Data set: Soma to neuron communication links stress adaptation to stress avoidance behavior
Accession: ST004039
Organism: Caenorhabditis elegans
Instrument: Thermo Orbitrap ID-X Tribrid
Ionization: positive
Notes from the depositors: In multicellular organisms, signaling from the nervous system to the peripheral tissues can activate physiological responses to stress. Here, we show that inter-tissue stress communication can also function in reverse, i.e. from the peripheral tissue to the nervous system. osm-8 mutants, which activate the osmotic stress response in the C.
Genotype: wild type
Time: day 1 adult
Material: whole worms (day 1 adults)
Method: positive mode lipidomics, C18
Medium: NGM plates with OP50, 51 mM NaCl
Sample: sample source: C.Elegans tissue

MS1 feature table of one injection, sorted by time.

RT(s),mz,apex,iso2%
1122,900.706,3.1e5,-
1123,688.621,1.6e6,-
1123,872.676,1.4e6,-
1123,711.697,1.2e6,-
1123,767.760,4.8e5,-
1125,723.733,1.9e6,-
1125,936.707,1.4e6,25
1125,658.611,1.2e6,-
1125,753.744,1.0e6,-
1125,737.749,8.6e5,-
1125,681.686,8.4e5,-
1125,694.682,7.0e5,-
1125,831.731,4.4e5,-
1125,388.233,2.0e5,-
1126,670.598,1.6e6,-
1126,756.671,1.3e6,-
1126,816.647,8.3e5,-
1126,784.702,8.1e5,-
1126,784.645,7.6e5,-
1126,698.628,7.4e5,-
1126,621.581,7.3e5,-
1126,638.609,4.0e5,-
1126,822.661,2.1e5,-
1126,812.676,2.0e5,-
1128,720.647,5.9e5,-
1128,654.603,3.9e5,-
1128,743.723,3.6e5,-
1130,778.691,2.2e6,-
1130,682.598,2.1e6,-
1130,713.569,1.2e6,-
1130,749.639,9.8e5,-
1130,1030.783,9.7e5,-
1130,792.707,8.3e5,-
1130,1004.767,4.5e5,-
1130,680.618,3.4e5,-
1130,936.762,2.6e5,-
1130,842.663,2.4e5,-
1131,860.676,1.3e6,-
1131,681.619,3.6e5,-
1131,938.780,3.5e5,-
1131,899.752,2.2e5,-
1131,889.709,1.9e5,-
1133,768.722,2.1e6,14
1133,739.671,9.2e5,16
1133,782.738,7.5e5,-
1133,703.600,6.6e5,-
1133,624.592,4.2e5,-
1133,838.748,3.0e5,-
1133,660.628,2.3e5,-
1133,811.664,2.1e5,-
1134,626.608,2.0e6,-
1134,598.577,1.8e6,-
1134,581.550,1.5e6,-
1134,668.655,1.0e6,-
1134,638.644,8.6e5,-
1134,904.759,7.1e5,-
1136,725.648,8.2e5,-
1137,886.691,2.4e6,20
1137,914.722,6.8e5,-
1137,880.760,2.4e5,-
1139,762.660,1.9e6,-
1139,662.644,1.1e6,-
1139,772.644,4.9e5,-
1139,739.584,3.5e5,-
1139,775.656,2.7e5,-
1140,990.754,2.6e6,-
1140,650.644,2.0e6,-
1140,798.660,8.9e5,24
1140,804.707,5.7e5,-
1140,848.676,5.1e5,25
1140,913.768,4.3e5,-
1140,1032.800,3.2e5,-
1140,818.723,2.9e5,-
1140,648.629,2.8e5,-
1140,446.275,2.5e5,-
1140,824.733,2.4e5,-
1140,476.285,2.4e5,-
1140,928.759,2.0e5,-
1142,700.623,2.2e6,-
1142,1018.783,1.2e6,20
1142,712.681,1.2e6,-
1142,728.655,7.8e5,-
1142,967.678,5.4e5,-
1142,830.663,4.5e5,-
1142,1006.783,2.3e5,-
1143,609.581,2.2e6,-
1143,792.707,1.9e6,14
1143,825.686,1.6e6,23
1143,626.608,9.6e5,-
1143,912.707,8.0e5,-
1143,806.723,7.5e5,-
1143,727.584,6.5e5,-
1143,838.681,6.1e5,-
1143,448.290,4.6e5,-
1143,591.571,4.3e5,-
1143,668.619,4.1e5,-
1143,631.563,3.6e5,-
1143,339.289,3.2e5,-
1145,688.623,1.2e6,-
1145,918.775,1.0e6,-
1145,725.749,7.1e5,-
1145,892.759,5.0e5,-
1145,794.607,4.7e5,-
1145,376.233,4.7e5,-
1145,392.264,3.5e5,-
1145,872.733,2.8e5,-
1145,478.301,2.7e5,-
1145,837.736,2.6e5,-
1145,438.270,1.9e5,-
1146,874.691,1.8e6,21
1146,766.691,1.2e6,-
1146,701.569,5.4e5,-
1146,780.707,5.3e5,-
1146,798.754,4.5e5,-
1146,668.655,3.9e5,-
1146,770.723,3.7e5,-
1148,864.765,1.4e6,-
1148,642.603,1.0e6,-
1148,607.566,5.2e5,-
1148,836.676,5.0e5,-
1148,796.738,3.4e5,-
1148,922.749,2.4e5,-
1149,812.654,1.4e6,-
1149,760.644,1.2e6,-
1149,702.636,1.1e6,-
1149,628.587,9.2e5,-
1149,725.713,8.3e5,-
1149,767.759,7.0e5,-
1149,737.749,5.0e5,-
1149,788.676,4.6e5,-
1149,810.660,4.3e5,-
1151,674.644,1.6e6,-
1151,702.675,7.9e5,-
1151,744.722,5.6e5,-
1151,684.613,5.0e5,-
1151,652.624,3.6e5,-
1151,758.739,3.5e5,-
1151,596.597,3.0e5,-
1151,751.764,1.9e5,-
1152,626.608,8.1e5,-
1152,856.678,7.4e5,-
1152,834.718,3.4e5,-
1154,862.691,1.3e6,20
1154,727.584,8.4e5,-
1154,786.660,8.0e5,-
1154,930.775,3.4e5,-
1154,891.726,1.9e5,-
1155,792.707,1.1e6,-
1155,796.623,4.8e5,-
1155,763.655,4.8e5,-
1155,694.634,3.8e5,-
1155,814.690,2.6e5,-
1155,943.678,2.4e5,-
1157,906.775,7.9e5,-
1157,967.756,7.5e5,-
1157,850.749,6.0e5,-
1157,944.791,3.0e5,-
1157,979.751,2.3e5,-
1157,956.764,2.0e5,-
1158,776.676,9.3e5,-
1158,652.660,5.7e5,-
1158,753.600,2.9e5,-
1158,936.764,2.8e5,-
1158,728.691,2.7e5,-
1160,738.660,1.6e6,-
1160,755.665,1.6e6,-
1160,798.733,1.5e6,-
1160,719.594,1.4e6,-
1160,698.631,7.2e5,-
1160,780.707,5.7e5,-
1160,676.623,4.7e5,-
1160,715.586,3.3e5,-
1160,698.615,2.7e5,-
1162,862.749,1.3e6,-
1162,992.769,1.0e6,29
1162,676.659,9.2e5,-
1162,920.790,6.3e5,-
1162,684.613,6.0e5,-
1162,887.752,3.4e5,-
1162,813.679,2.7e5,-
1162,808.702,2.1e5,-
1163,824.676,1.4e6,-
1163,928.796,1.1e6,-
1163,926.723,9.0e5,-
1163,1008.798,7.9e5,24
1163,852.706,3.1e5,-
1163,939.783,3.0e5,-
1163,910.749,2.7e5,-
1163,895.736,2.3e5,-
1165,928.737,8.4e5,-
1165,700.659,7.5e5,-
1165,982.782,3.7e5,-
1165,770.738,2.7e5,-
1165,945.795,2.1e5,-
1165,729.694,2.0e5,-
1166,662.644,2.1e6,-
1166,896.748,1.8e6,30
1166,868.717,1.5e6,18
1166,732.722,1.1e6,-
1166,690.676,7.7e5,-
1166,848.733,5.8e5,-
1166,746.738,4.7e5,-
1166,855.707,3.8e5,-
1166,867.705,2.9e5,-
1166,645.618,2.8e5,-
1166,492.316,2.2e5,-
1166,703.671,2.1e5,-
1166,870.694,2.0e5,-
1168,652.660,1.5e6,-
1168,850.691,1.1e6,-
1168,508.348,2.0e5,-
1169,812.675,2.1e6,-
1169,1032.798,1.4e6,34
1169,664.624,5.7e5,-
1169,838.748,4.4e5,-
1169,1119.904,3.9e5,-
1169,682.671,3.3e5,-
1169,692.655,3.1e5,-
1171,886.749,5.7e5,-
1171,960.821,3.5e5,-
1171,460.290,2.4e5,-
1172,774.660,1.3e6,-
1172,932.790,8.5e5,-
1172,912.764,5.9e5,-
1172,844.678,4.7e5,-
1172,696.686,4.4e5,-
1172,908.790,3.4e5,-
1172,971.846,2.9e5,-
1172,330.227,1.9e5,-
1174,748.644,2.5e6,-
1174,813.679,1.1e6,-
1174,279.159,6.4e5,-
1174,822.718,4.1e5,-
1174,702.639,3.2e5,-
1174,386.254,1.9e5,-
1175,838.691,2.4e6,-
1175,698.629,8.6e5,-
1175,741.600,7.5e5,-
1175,850.749,6.0e5,-
1175,881.662,2.2e5,-
1175,688.660,1.9e5,-
1177,806.723,2.1e6,-
1177,760.717,2.0e6,-
1177,888.764,2.0e6,-
1177,718.670,1.8e6,-
1177,650.644,1.5e6,-
1177,794.723,1.5e6,-
1177,796.753,1.2e6,-
1177,720.722,1.1e6,-
1177,879.783,1.0e6,-
1177,774.733,8.3e5,-
1177,673.612,7.5e5,-
1177,734.738,5.9e5,-
1177,731.665,5.6e5,-
1177,633.618,5.1e5,-
1177,695.594,4.5e5,-
1177,460.363,3.6e5,-
1177,682.634,2.8e5,-
1177,919.678,2.7e5,-
1177,768.706,2.2e5,-
1178,752.676,2.2e6,14
1178,852.764,6.4e5,-
1178,924.765,4.1e5,-
1178,729.600,3.9e5,-
1178,806.687,2.6e5,-
1178,684.613,2.0e5,-
1180,996.798,1.0e6,21
1180,970.843,3.9e5,-
1180,974.837,2.3e5,-
1181,968.766,2.3e6,-
1181,900.765,1.2e6,-
1181,926.780,7.6e5,-
1181,946.806,6.6e5,-
1181,874.749,6.4e5,-
1181,945.693,5.8e5,-
1181,626.608,3.7e5,-
1181,981.765,3.4e5,-
1181,609.581,2.8e5,-
1181,1083.903,2.6e5,-
1181,859.758,2.2e5,-
1181,821.706,2.0e5,-
1181,654.639,1.9e5,-
1183,858.694,7.9e5,-
1183,678.676,6.9e5,-
1183,934.805,5.0e5,-
1183,679.679,4.9e5,-
1183,953.799,2.1e5,-
1184,832.738,1.0e6,-
1184,958.842,6.3e5,-
1184,652.624,5.6e5,-
1184,767.615,4.3e5,-
1184,950.780,2.5e5,-
1184,376.269,2.4e5,-
1186,876.764,1.8e6,-
1186,712.645,1.3e6,-
1186,866.780,1.0e6,23
1186,907.678,8.4e5,-
1186,728.655,8.4e5,-
1186,972.799,8.2e5,-
1186,973.803,8.1e5,-
1186,972.858,5.4e5,-
1186,986.816,4.8e5,-
1186,944.752,4.3e5,-
1186,1022.814,3.3e5,-
1186,906.739,2.5e5,-
1186,635.597,2.2e5,-
1187,739.664,2.6e6,-
1187,666.676,1.7e6,-
1187,1010.814,1.4e6,-
1187,766.692,1.3e6,-
1187,808.738,1.3e6,-
1187,1016.803,1.1e6,-
1187,942.811,9.9e5,-
1187,994.785,6.4e5,-
1187,1097.919,3.9e5,-
1187,1111.934,3.1e5,-
1187,820.702,2.7e5,-
1189,716.655,2.2e6,15
1189,706.671,1.5e6,-
1189,702.675,1.1e6,-
1189,661.613,7.1e5,-
1189,720.723,6.9e5,-
1189,772.753,6.9e5,-
1189,762.732,6.5e5,-
1189,744.686,6.3e5,-
1189,786.733,5.9e5,-
1189,726.651,5.9e5,-
1189,710.702,5.2e5,-
1189,704.655,4.1e5,-
1189,786.769,3.4e5,-
1189,800.749,3.1e5,-
1189,683.595,3.0e5,-
1191,748.717,1.8e6,15
1191,878.780,1.7e6,-
1191,914.780,1.1e6,-
1191,984.798,8.1e5,-
1191,858.753,4.5e5,-
1191,730.707,4.2e5,-
1191,941.799,4.1e5,-
1191,1071.904,3.1e5,-
1191,952.796,3.1e5,-
1191,962.837,2.5e5,-
1191,895.678,1.9e5,-
1192,815.695,2.4e6,-
1192,755.615,8.3e5,-
1192,948.821,4.6e5,-
1192,819.646,2.1e5,-
1194,917.799,1.1e6,-
1194,847.757,9.8e5,-
1194,880.795,9.7e5,-
1194,984.858,5.2e5,-
1194,781.631,4.4e5,-
1194,700.638,4.1e5,-
1194,921.693,3.1e5,-
1194,968.827,2.3e5,-
1195,890.780,2.4e6,-
1195,956.827,9.7e5,-
1195,836.733,4.8e5,-
1195,883.677,2.6e5,-
1195,818.707,2.4e5,-
1195,920.759,2.0e5,-
1197,893.799,1.8e6,-
1197,998.873,3.1e5,-
1197,374.254,2.9e5,-
1197,1085.919,2.9e5,-
1197,982.784,2.3e5,-
1197,504.353,2.3e5,-
1197,502.337,2.2e5,-
1197,882.745,2.1e5,-
1197,358.259,2.1e5,-
1197,625.632,2.0e5,-
1197,923.789,1.9e5,-
1198,998.815,2.1e6,30
1198,954.754,1.9e6,-
1198,750.733,1.6e6,-
1198,649.613,1.4e6,-
1198,726.661,1.4e6,12
1198,866.779,9.5e5,-
1198,1013.835,9.3e5,-
1198,948.799,6.5e5,-
1198,873.773,4.1e5,-
1198,751.561,4.1e5,-
1198,796.738,3.9e5,-
1198,908.759,3.5e5,-
1198,402.285,3.4e5,-
1198,1018.818,3.3e5,-
1198,476.321,2.9e5,-
1198,344.243,2.2e5,-
1198,807.647,2.0e5,-
1198,424.363,1.9e5,-
1198,372.274,1.9e5,-
1200,808.738,1.1e6,20
1200,640.624,1.0e6,-
1200,710.702,8.3e5,-
1200,623.597,5.6e5,-
1200,769.631,5.4e5,-
1200,462.306,4.8e5,-
1200,388.269,4.0e5,-
1200,390.285,2.8e5,-
1200,728.691,2.7e5,-
